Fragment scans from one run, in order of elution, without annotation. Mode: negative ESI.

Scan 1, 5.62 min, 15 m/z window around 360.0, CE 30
57.0331 34
87.0075 33
134.0358 78
146.9601 48
149.0597 38
174.9553 33
180.9658 30
196.9426 100
224.9388 41
297.1544 32

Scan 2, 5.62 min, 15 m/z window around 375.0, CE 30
57.0331 14
59.0124 21
87.0072 19
146.9602 62
174.9549 100
183.0113 16
196.9431 24
210.0715 28
264.9021 22
311.1671 44

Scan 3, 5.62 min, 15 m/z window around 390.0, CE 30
57.0332 37
59.0123 37
87.0074 47
91.7621 24
97.0645 28
115.9191 34
146.9604 20
196.9432 25
325.1833 100
387.2775 40

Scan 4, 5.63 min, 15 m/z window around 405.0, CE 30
57.0331 69
59.0125 46
80.9637 48
87.0074 83
115.9197 39
146.9597 100
174.9557 60
339.1981 84
377.0552 43
389.2521 92

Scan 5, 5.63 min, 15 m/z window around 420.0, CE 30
57.0331 56
99.9244 56
118.9645 31
146.9602 80
174.9545 100
177.9023 37
264.9017 56
280.8965 33
326.9021 30
379.3209 52

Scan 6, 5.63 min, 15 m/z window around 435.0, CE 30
57.0331 19
87.0074 20
99.9246 14
146.9602 100
164.9263 15
174.9553 74
196.9438 14
264.9012 16
304.9133 19
311.1703 20

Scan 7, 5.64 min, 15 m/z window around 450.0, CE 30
57.0333 73
61.9870 45
87.0075 55
97.0642 49
99.9243 85
146.9598 74
174.9552 100
196.9433 69
325.1841 57
389.2552 88

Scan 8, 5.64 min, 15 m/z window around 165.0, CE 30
68.9943 100
102.9873 9
116.9272 36
118.9650 5
130.9823 11
132.9803 6
136.9311 17
138.9281 7
142.9236 6
163.8392 5

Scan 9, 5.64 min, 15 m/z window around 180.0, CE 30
116.9273 5
118.9649 56
146.9599 100
150.9529 3
154.9462 7
174.9549 6
177.0182 6

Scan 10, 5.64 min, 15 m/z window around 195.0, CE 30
58.9932 76
61.9870 99
99.9244 49
115.9193 41
135.0439 24
139.1115 75
155.1065 27
168.9616 100
183.1013 30
194.9049 32

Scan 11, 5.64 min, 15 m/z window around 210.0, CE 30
116.9270 18
142.9237 39
144.0078 87
151.0024 21
178.9095 35
180.9649 100
181.9656 20
197.9909 58
204.0293 21
207.0122 25

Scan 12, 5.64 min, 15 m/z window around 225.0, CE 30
142.9233 14
167.1429 93
168.1463 10
180.9654 11
194.9804 17
211.1333 100
212.1370 16
218.0317 11
219.0265 15
225.1849 16

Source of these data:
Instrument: Thermo Q Exactive Orbitrap
Run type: standard
Material: small molecule standard mixes
Method: negative ion mode, C18 reversed phase
Run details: pulldowngroup: standards; chromatography: Reversed phase; Thermo Hypersil GOLD aQ C18 (100 x 2.1mm,1.9um); sample source: standards (STD)
Project: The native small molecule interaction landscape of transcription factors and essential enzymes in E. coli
